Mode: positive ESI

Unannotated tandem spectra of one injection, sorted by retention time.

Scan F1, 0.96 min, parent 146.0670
m/z | relative abundance
---: | ---:
65.042 | 5.18
77.043 | 14.21
78.044 | 8.73
89.043 | 18.35
90.051 | 10.14
91.058 | 100.00
92.062 | 10.11
103.055 | 3.04
104.054 | 3.14
104.062 | 5.63
116.058 | 6.81
117.063 | 34.62
118.069 | 20.87
146.065 | 2.87

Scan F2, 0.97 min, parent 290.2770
m/z | relative abundance
---: | ---:
58.066 | 1.02
74.064 | 1.68
88.080 | 100.00
89.081 | 4.44
103.059 | 1.28
115.060 | 1.12
118.092 | 14.69
130.069 | 4.47
158.065 | 1.18
242.256 | 73.97
243.259 | 10.35
244.265 | 1.48
272.267 | 2.30

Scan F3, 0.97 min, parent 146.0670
m/z | relative abundance
---: | ---:
65.044 | 7.45
77.043 | 23.58
78.045 | 8.04
89.043 | 18.65
90.049 | 16.47
91.058 | 100.00
92.063 | 13.59
102.050 | 4.68
104.057 | 7.34
117.061 | 42.53
118.068 | 19.73
128.063 | 4.02
131.071 | 6.24
144.080 | 3.64

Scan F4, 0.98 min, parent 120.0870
m/z | relative abundance
---: | ---:
65.042 | 2.10
77.043 | 100.00
78.045 | 8.58
80.053 | 2.27
91.058 | 38.16
92.060 | 3.88
93.062 | 1.39
102.051 | 4.64
103.059 | 40.97
104.061 | 3.23
106.070 | 1.93
117.060 | 1.57
118.070 | 4.91
120.087 | 2.46

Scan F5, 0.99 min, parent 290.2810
m/z | relative abundance
---: | ---:
74.064 | 2.63
88.080 | 100.00
89.083 | 4.16
103.060 | 1.07
118.092 | 12.98
122.087 | 1.59
130.071 | 3.24
158.065 | 1.66
242.257 | 74.90
243.260 | 11.13
272.272 | 2.43
290.280 | 1.91

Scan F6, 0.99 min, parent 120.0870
m/z | relative abundance
---: | ---:
65.043 | 1.80
77.043 | 100.00
78.045 | 8.04
80.054 | 3.32
91.058 | 37.08
92.062 | 2.82
93.071 | 1.91
102.051 | 4.08
103.059 | 41.19
104.060 | 2.97
106.069 | 1.69
118.069 | 4.17
120.085 | 1.79

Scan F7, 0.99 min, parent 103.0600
m/z | relative abundance
---: | ---:
51.025 | 2.45
62.018 | 1.15
73.010 | 1.25
74.018 | 5.55
75.026 | 1.65
76.035 | 12.59
77.042 | 100.00
78.045 | 16.64

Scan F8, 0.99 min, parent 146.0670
m/z | relative abundance
---: | ---:
65.043 | 3.41
77.043 | 23.40
78.045 | 8.54
89.042 | 21.30
90.051 | 18.92
91.058 | 100.00
92.061 | 7.60
103.058 | 4.22
104.060 | 6.60
116.064 | 4.80
117.063 | 37.60
118.067 | 21.79
128.056 | 4.58
146.069 | 3.19

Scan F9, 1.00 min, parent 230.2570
m/z | relative abundance
---: | ---:
71.087 | 31.67
115.057 | 24.08
118.071 | 58.11
125.077 | 100.00
126.079 | 46.61
130.070 | 73.58
132.103 | 26.71
143.079 | 56.30
154.073 | 22.51
156.088 | 45.65
157.082 | 22.51
157.098 | 22.51
181.106 | 37.43
230.254 | 23.82

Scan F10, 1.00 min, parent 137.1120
m/z | relative abundance
---: | ---:
69.074 | 3.61
80.053 | 33.13
81.061 | 8.00
82.068 | 3.79
92.027 | 2.92
94.069 | 10.33
96.085 | 11.30
97.082 | 3.71
107.064 | 5.99
109.078 | 3.65
121.082 | 20.64
122.088 | 14.48
135.098 | 8.04
137.113 | 100.00

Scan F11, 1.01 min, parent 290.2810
m/z | relative abundance
---: | ---:
74.065 | 2.95
88.080 | 100.00
89.084 | 3.59
118.092 | 13.37
242.257 | 67.58
243.259 | 11.90
272.266 | 1.95
290.277 | 2.08

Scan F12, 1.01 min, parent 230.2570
m/z | relative abundance
---: | ---:
70.071 | 43.16
71.073 | 25.12
91.059 | 50.98
118.071 | 28.54
125.076 | 100.00
126.075 | 37.55
130.069 | 44.63
131.075 | 29.52
139.084 | 33.18
143.077 | 39.01
158.108 | 37.33
167.084 | 26.59
212.247 | 30.54
230.259 | 45.61

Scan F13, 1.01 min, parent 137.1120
m/z | relative abundance
---: | ---:
80.054 | 34.81
81.061 | 6.30
82.068 | 8.58
92.025 | 7.35
94.070 | 15.72
95.067 | 4.43
96.084 | 13.43
107.064 | 3.76
119.039 | 6.17
121.082 | 25.85
122.090 | 12.70
123.087 | 4.96
135.099 | 8.87
137.113 | 100.00

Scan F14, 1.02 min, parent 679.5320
m/z | relative abundance
---: | ---:
100.117 | 37.82
182.161 | 26.93
209.172 | 81.40
210.158 | 100.00
211.159 | 9.16
226.198 | 11.04
326.289 | 18.47
336.240 | 19.30
435.346 | 14.78
452.373 | 12.25
453.362 | 9.09
552.463 | 9.09
661.517 | 18.74
679.531 | 96.68

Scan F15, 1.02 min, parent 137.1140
m/z | relative abundance
---: | ---:
68.055 | 3.51
77.044 | 4.66
80.054 | 29.30
81.061 | 6.57
82.068 | 13.37
91.059 | 5.13
94.069 | 15.53
96.083 | 16.82
107.064 | 4.67
109.082 | 3.62
121.081 | 21.56
122.090 | 13.85
135.096 | 13.23
137.113 | 100.00

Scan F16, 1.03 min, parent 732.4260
m/z | relative abundance
---: | ---:
70.069 | 30.10
84.048 | 33.20
86.101 | 18.24
91.059 | 10.88
102.060 | 35.38
115.092 | 94.87
136.081 | 100.00
141.108 | 10.65
198.133 | 11.30
226.127 | 56.54
231.108 | 14.37
247.118 | 14.75
249.167 | 18.37
254.257 | 15.05

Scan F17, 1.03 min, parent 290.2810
m/z | relative abundance
---: | ---:
74.063 | 2.76
88.080 | 100.00
89.082 | 3.24
118.091 | 11.81
122.085 | 1.11
130.070 | 1.31
158.067 | 1.02
242.257 | 68.07
243.259 | 12.14
272.268 | 1.76

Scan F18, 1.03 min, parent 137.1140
m/z | relative abundance
---: | ---:
77.041 | 5.48
80.053 | 23.25
81.059 | 9.89
91.059 | 3.48
92.029 | 2.88
94.069 | 9.11
96.084 | 10.52
97.084 | 4.69
107.067 | 8.11
119.038 | 9.44
121.082 | 20.52
122.088 | 11.42
135.097 | 11.65
137.112 | 100.00

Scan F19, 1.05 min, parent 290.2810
m/z | relative abundance
---: | ---:
74.064 | 3.42
88.080 | 100.00
89.083 | 3.04
118.091 | 13.29
122.085 | 1.19
242.256 | 62.26
243.260 | 10.80
272.268 | 1.84

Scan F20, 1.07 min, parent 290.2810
m/z | relative abundance
---: | ---:
74.065 | 2.94
88.080 | 100.00
89.083 | 3.20
105.075 | 1.43
118.091 | 10.82
119.092 | 1.02
122.084 | 2.19
124.104 | 1.53
130.073 | 1.99
242.256 | 54.69
243.260 | 5.15

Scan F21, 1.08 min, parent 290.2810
m/z | relative abundance
---: | ---:
74.065 | 1.65
86.064 | 1.05
88.080 | 100.00
89.083 | 2.95
93.071 | 1.35
118.091 | 10.83
122.087 | 1.08
123.097 | 1.18
130.071 | 2.97
136.069 | 1.28
158.066 | 1.10
242.257 | 48.32
243.259 | 6.41
272.270 | 1.21

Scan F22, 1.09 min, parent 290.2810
m/z | relative abundance
---: | ---:
74.064 | 2.14
88.080 | 100.00
89.086 | 1.68
118.091 | 10.58
119.092 | 1.33
124.105 | 1.48
128.055 | 1.32
130.070 | 2.05
131.084 | 1.41
132.087 | 1.37
174.081 | 1.27
242.256 | 62.06
243.259 | 7.40
272.268 | 1.87

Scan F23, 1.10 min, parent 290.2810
m/z | relative abundance
---: | ---:
74.063 | 3.62
88.080 | 100.00
89.083 | 7.24
94.074 | 3.05
105.074 | 2.65
118.090 | 12.99
123.097 | 1.40
124.104 | 2.59
130.067 | 1.62
132.049 | 2.16
223.122 | 1.65
242.256 | 54.15
243.258 | 7.74
272.273 | 1.42

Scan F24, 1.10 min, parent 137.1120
m/z | relative abundance
---: | ---:
69.074 | 3.40
77.044 | 6.44
80.054 | 26.81
81.060 | 9.17
82.071 | 2.05
94.070 | 10.95
95.070 | 3.06
96.085 | 13.66
107.065 | 3.03
109.081 | 2.37
121.081 | 18.97
122.088 | 14.44
135.097 | 13.02
137.113 | 100.00

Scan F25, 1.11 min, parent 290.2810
m/z | relative abundance
---: | ---:
74.064 | 6.93
88.080 | 100.00
89.084 | 4.71
91.059 | 3.49
103.058 | 4.67
105.073 | 2.02
117.070 | 2.64
118.092 | 14.07
130.070 | 3.65
137.112 | 2.03
169.108 | 2.02
228.242 | 2.34
242.256 | 68.46
243.260 | 12.83

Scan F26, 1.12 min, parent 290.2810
m/z | relative abundance
---: | ---:
88.080 | 100.00
91.058 | 4.89
94.073 | 4.93
109.083 | 4.93
118.089 | 9.41
119.094 | 5.08
123.097 | 4.46
130.071 | 10.23
133.106 | 5.94
137.112 | 4.89
142.080 | 7.25
161.099 | 4.71
242.256 | 61.04
243.262 | 16.76

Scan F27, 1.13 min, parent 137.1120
m/z | relative abundance
---: | ---:
70.069 | 7.14
80.054 | 24.89
81.060 | 10.28
94.069 | 13.38
95.066 | 4.67
96.083 | 8.80
107.066 | 4.37
119.040 | 10.25
121.081 | 21.42
122.089 | 11.00
123.096 | 4.04
124.084 | 3.83
135.096 | 7.20
137.113 | 100.00

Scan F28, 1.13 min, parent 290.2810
m/z | relative abundance
---: | ---:
88.079 | 100.00
91.060 | 9.26
105.074 | 11.57
118.093 | 7.70
119.089 | 9.26
123.099 | 7.85
124.102 | 6.57
130.072 | 9.68
132.050 | 6.14
133.103 | 6.40
146.077 | 13.79
161.101 | 6.07
242.257 | 64.36
243.263 | 11.11

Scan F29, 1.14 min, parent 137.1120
m/z | relative abundance
---: | ---:
77.044 | 13.12
80.054 | 39.89
80.979 | 14.38
82.069 | 10.10
92.053 | 10.73
94.070 | 38.33
96.077 | 12.96
107.060 | 13.33
119.039 | 17.81
121.080 | 25.51
122.089 | 33.86
123.093 | 9.23
135.094 | 11.98
137.114 | 100.00

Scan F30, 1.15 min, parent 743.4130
m/z | relative abundance
---: | ---:
70.068 | 29.10
84.049 | 66.85
86.101 | 16.04
102.060 | 87.99
115.091 | 100.00
136.080 | 73.05
183.150 | 12.02
226.127 | 28.15
254.257 | 22.58
264.142 | 12.93
291.153 | 16.04
454.217 | 17.91
553.292 | 11.74
567.296 | 33.98

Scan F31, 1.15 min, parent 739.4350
m/z | relative abundance
---: | ---:
70.069 | 52.05
84.048 | 38.53
91.059 | 17.08
102.059 | 34.40
115.091 | 87.99
136.081 | 100.00
198.131 | 21.92
203.110 | 9.98
226.126 | 70.26
231.108 | 16.19
235.154 | 12.43
247.117 | 17.18
254.255 | 11.54
389.193 | 12.87

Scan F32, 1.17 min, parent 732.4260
m/z | relative abundance
---: | ---:
70.069 | 32.96
84.048 | 32.57
86.100 | 16.44
91.060 | 11.02
102.059 | 26.54
115.092 | 77.83
136.081 | 100.00
141.108 | 8.59
198.130 | 9.52
203.110 | 10.82
226.126 | 52.15
231.111 | 8.58
247.119 | 14.47
249.169 | 18.70

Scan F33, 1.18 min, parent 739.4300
m/z | relative abundance
---: | ---:
70.069 | 33.33
84.048 | 36.47
86.102 | 15.15
102.060 | 35.77
115.092 | 76.17
136.081 | 100.00
141.108 | 8.63
198.133 | 13.29
203.108 | 10.77
226.126 | 64.06
247.117 | 16.58
249.166 | 19.76
268.271 | 8.62
344.166 | 8.62

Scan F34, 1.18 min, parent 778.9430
m/z | relative abundance
---: | ---:
70.069 | 22.94
84.049 | 61.23
102.060 | 71.39
115.091 | 17.19
136.081 | 71.63
140.113 | 78.47
141.112 | 17.24
185.135 | 100.00
186.139 | 13.56
226.127 | 14.07
254.256 | 26.90
567.308 | 24.19
730.368 | 21.95
778.939 | 15.15

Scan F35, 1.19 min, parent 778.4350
m/z | relative abundance
---: | ---:
70.069 | 14.45
84.049 | 43.80
102.059 | 66.06
115.091 | 16.48
124.102 | 13.82
136.082 | 40.55
139.126 | 29.91
140.113 | 87.30
185.137 | 100.00
254.258 | 19.41
454.219 | 16.61
567.300 | 14.70
586.798 | 12.01
778.438 | 20.65

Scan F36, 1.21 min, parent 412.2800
m/z | relative abundance
---: | ---:
84.085 | 22.27
93.071 | 14.92
103.062 | 18.47
105.073 | 18.71
142.054 | 72.22
161.106 | 38.38
191.166 | 16.10
293.215 | 63.48
311.225 | 55.91
312.238 | 14.44
350.273 | 100.00
351.272 | 22.02
394.268 | 23.91
412.281 | 34.11

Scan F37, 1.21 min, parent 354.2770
m/z | relative abundance
---: | ---:
74.065 | 100.00
77.044 | 28.39
79.059 | 38.67
81.074 | 79.49
91.059 | 70.85
93.076 | 44.73
95.091 | 35.06
102.061 | 78.56
105.071 | 22.09
106.054 | 25.76
119.089 | 28.56
120.073 | 82.32
131.093 | 23.68
159.086 | 46.44

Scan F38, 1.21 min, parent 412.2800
m/z | relative abundance
---: | ---:
105.074 | 34.59
109.087 | 15.08
112.080 | 10.79
124.037 | 10.00
142.052 | 67.92
161.101 | 15.34
179.161 | 11.43
184.084 | 9.68
293.218 | 11.58
311.234 | 29.37
350.275 | 100.00
351.271 | 14.60
394.268 | 19.20
412.281 | 15.23

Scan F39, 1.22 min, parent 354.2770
m/z | relative abundance
---: | ---:
74.064 | 50.00
79.059 | 24.76
81.073 | 36.79
91.058 | 62.35
93.073 | 28.39
95.091 | 33.67
102.058 | 100.00
105.075 | 23.27
109.107 | 34.64
117.077 | 20.46
120.069 | 61.23
120.088 | 18.41
131.089 | 19.97
159.087 | 33.01

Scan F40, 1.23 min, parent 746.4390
m/z | relative abundance
---: | ---:
70.070 | 34.77
84.048 | 36.18
84.085 | 17.50
86.101 | 21.63
102.059 | 40.99
115.091 | 89.79
129.109 | 21.57
136.081 | 100.00
226.127 | 86.77
231.107 | 18.68
247.117 | 22.23
249.169 | 25.63
254.257 | 16.15
620.324 | 16.65

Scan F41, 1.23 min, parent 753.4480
m/z | relative abundance
---: | ---:
70.069 | 42.77
84.048 | 56.25
84.085 | 60.69
86.101 | 30.79
102.059 | 52.54
115.091 | 73.39
129.108 | 74.37
136.081 | 100.00
203.108 | 22.03
226.127 | 98.93
247.118 | 18.38
249.167 | 22.79
254.254 | 21.33
389.190 | 19.14

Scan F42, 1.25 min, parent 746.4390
m/z | relative abundance
---: | ---:
70.069 | 34.99
84.049 | 29.93
86.101 | 15.39
102.059 | 38.53
115.091 | 100.00
136.081 | 84.38
198.131 | 14.98
203.109 | 11.76
226.127 | 76.71
231.106 | 13.04
247.119 | 15.14
249.169 | 24.89
254.256 | 21.74
620.326 | 12.96

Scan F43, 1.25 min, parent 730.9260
m/z | relative abundance
---: | ---:
70.069 | 42.60
84.049 | 38.26
86.100 | 30.81
101.075 | 13.94
102.059 | 56.98
115.091 | 93.60
136.082 | 100.00
198.136 | 14.17
226.127 | 49.98
247.113 | 14.95
249.165 | 21.03
254.254 | 30.76
344.176 | 19.73
620.333 | 20.86

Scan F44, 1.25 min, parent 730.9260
m/z | relative abundance
---: | ---:
70.070 | 40.87
84.050 | 35.21
86.100 | 24.90
102.060 | 30.91
115.092 | 100.00
119.054 | 15.00
136.081 | 98.05
141.107 | 16.83
203.105 | 16.14
226.127 | 60.06
247.115 | 20.03
249.170 | 17.00
602.324 | 13.12
620.327 | 17.96

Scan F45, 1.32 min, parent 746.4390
m/z | relative abundance
---: | ---:
70.070 | 57.91
84.050 | 37.21
102.061 | 43.95
115.092 | 100.00
124.118 | 13.76
136.081 | 78.91
169.141 | 18.32
198.130 | 14.38
208.114 | 13.92
226.126 | 72.95
247.118 | 25.10
249.172 | 23.41
389.188 | 15.49
620.328 | 18.91

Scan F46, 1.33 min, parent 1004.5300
m/z | relative abundance
---: | ---:
136.079 | 47.02
184.213 | 100.00
209.194 | 20.74
233.103 | 17.37
244.243 | 13.37
278.122 | 24.19
285.263 | 20.87
286.111 | 15.34
327.274 | 14.92
336.278 | 14.10
340.272 | 16.47
378.284 | 33.28
396.304 | 21.11
492.329 | 17.54

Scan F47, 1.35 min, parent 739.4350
m/z | relative abundance
---: | ---:
70.069 | 27.98
84.049 | 38.16
86.101 | 20.45
102.059 | 34.40
115.091 | 73.10
136.081 | 100.00
141.108 | 12.01
198.131 | 11.21
203.110 | 9.44
226.126 | 54.88
231.104 | 13.90
249.167 | 22.99
268.272 | 14.10
389.195 | 10.44

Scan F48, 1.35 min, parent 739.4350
m/z | relative abundance
---: | ---:
70.068 | 32.98
84.049 | 32.45
86.102 | 15.21
91.057 | 12.24
102.059 | 32.37
115.091 | 93.85
119.055 | 11.87
136.082 | 100.00
198.128 | 10.33
226.126 | 53.86
231.104 | 15.77
247.116 | 16.96
249.166 | 25.88
268.271 | 18.43

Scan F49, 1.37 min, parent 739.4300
m/z | relative abundance
---: | ---:
70.069 | 21.44
84.049 | 35.25
86.101 | 19.91
102.061 | 33.86
115.092 | 97.41
136.082 | 100.00
198.131 | 16.94
203.114 | 12.10
226.129 | 56.79
231.108 | 13.84
247.118 | 15.67
249.168 | 22.72
268.270 | 17.68
382.265 | 19.70

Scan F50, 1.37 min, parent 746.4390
m/z | relative abundance
---: | ---:
70.069 | 43.46
84.049 | 44.02
86.100 | 16.50
102.059 | 28.83
115.091 | 100.00
136.082 | 91.65
198.129 | 14.90
202.093 | 11.80
203.109 | 12.72
226.128 | 84.13
231.106 | 18.88
247.115 | 15.64
249.167 | 21.13
389.193 | 13.35

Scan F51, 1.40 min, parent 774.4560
m/z | relative abundance
---: | ---:
70.069 | 20.40
84.048 | 5.03
86.101 | 4.53
102.060 | 4.40
115.091 | 18.09
119.052 | 5.86
136.081 | 39.16
140.112 | 45.41
141.114 | 5.47
185.135 | 100.00
186.137 | 9.59
226.128 | 22.06
246.131 | 4.83
296.173 | 4.71

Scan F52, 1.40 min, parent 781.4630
m/z | relative abundance
---: | ---:
70.069 | 12.81
84.049 | 10.80
102.061 | 7.80
115.092 | 27.42
136.081 | 26.37
140.112 | 42.70
167.124 | 7.20
185.135 | 100.00
186.136 | 10.73
198.134 | 7.52
226.126 | 30.05
254.256 | 9.16
296.171 | 10.71
550.402 | 6.60

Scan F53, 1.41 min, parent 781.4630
m/z | relative abundance
---: | ---:
70.069 | 18.42
86.101 | 11.83
102.058 | 8.24
115.090 | 38.60
136.081 | 39.82
140.113 | 60.11
167.122 | 7.91
185.136 | 100.00
186.140 | 7.20
198.128 | 12.41
226.126 | 24.65
247.121 | 9.92
296.167 | 11.51
731.476 | 6.82

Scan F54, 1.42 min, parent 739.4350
m/z | relative abundance
---: | ---:
70.069 | 29.86
84.049 | 44.24
86.100 | 17.32
91.060 | 10.04
102.059 | 32.01
115.092 | 86.77
136.081 | 100.00
141.108 | 10.53
198.133 | 9.88
202.092 | 9.27
226.127 | 51.76
227.124 | 10.14
246.129 | 8.61
249.171 | 11.82

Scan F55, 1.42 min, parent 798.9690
m/z | relative abundance
---: | ---:
70.069 | 34.03
84.049 | 18.09
86.100 | 31.37
102.060 | 35.38
115.091 | 51.03
136.081 | 100.00
169.100 | 15.28
198.126 | 13.87
202.094 | 13.81
219.118 | 15.54
226.128 | 62.65
233.137 | 14.49
344.175 | 22.84
416.169 | 13.12

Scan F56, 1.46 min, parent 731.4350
m/z | relative abundance
---: | ---:
70.068 | 32.13
84.049 | 40.45
84.085 | 61.67
86.101 | 18.32
91.058 | 16.70
102.060 | 44.53
115.091 | 62.55
119.053 | 16.39
129.109 | 70.95
136.082 | 100.00
226.128 | 58.40
247.118 | 27.54
249.168 | 27.17
620.321 | 15.80

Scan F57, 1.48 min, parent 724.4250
m/z | relative abundance
---: | ---:
70.069 | 38.53
84.049 | 33.91
86.101 | 18.73
91.059 | 11.96
102.059 | 37.13
115.091 | 100.00
136.082 | 95.46
141.109 | 10.35
198.130 | 9.91
226.126 | 62.74
231.105 | 10.20
247.116 | 16.39
249.168 | 23.55
620.324 | 9.85

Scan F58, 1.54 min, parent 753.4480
m/z | relative abundance
---: | ---:
70.070 | 26.56
84.048 | 72.22
84.086 | 35.57
86.100 | 31.74
102.058 | 49.51
115.091 | 84.86
129.107 | 53.12
136.082 | 100.00
198.133 | 22.06
203.107 | 31.01
226.127 | 93.51
231.107 | 27.22
249.166 | 30.71
268.271 | 25.07

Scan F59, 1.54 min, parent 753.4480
m/z | relative abundance
---: | ---:
70.070 | 24.23
84.048 | 34.67
84.084 | 34.16
86.101 | 19.14
101.075 | 15.39
102.059 | 33.86
115.091 | 68.60
129.107 | 44.60
136.082 | 100.00
181.104 | 13.68
198.127 | 22.57
226.125 | 81.54
247.117 | 19.48
249.168 | 22.30

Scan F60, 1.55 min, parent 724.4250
m/z | relative abundance
---: | ---:
70.069 | 29.61
84.048 | 25.34
86.100 | 22.01
102.059 | 37.84
115.091 | 100.00
136.081 | 85.21
203.111 | 10.06
226.128 | 54.00
231.106 | 8.78
247.115 | 10.41
249.167 | 23.80
620.332 | 10.39
627.425 | 10.49
645.443 | 12.40
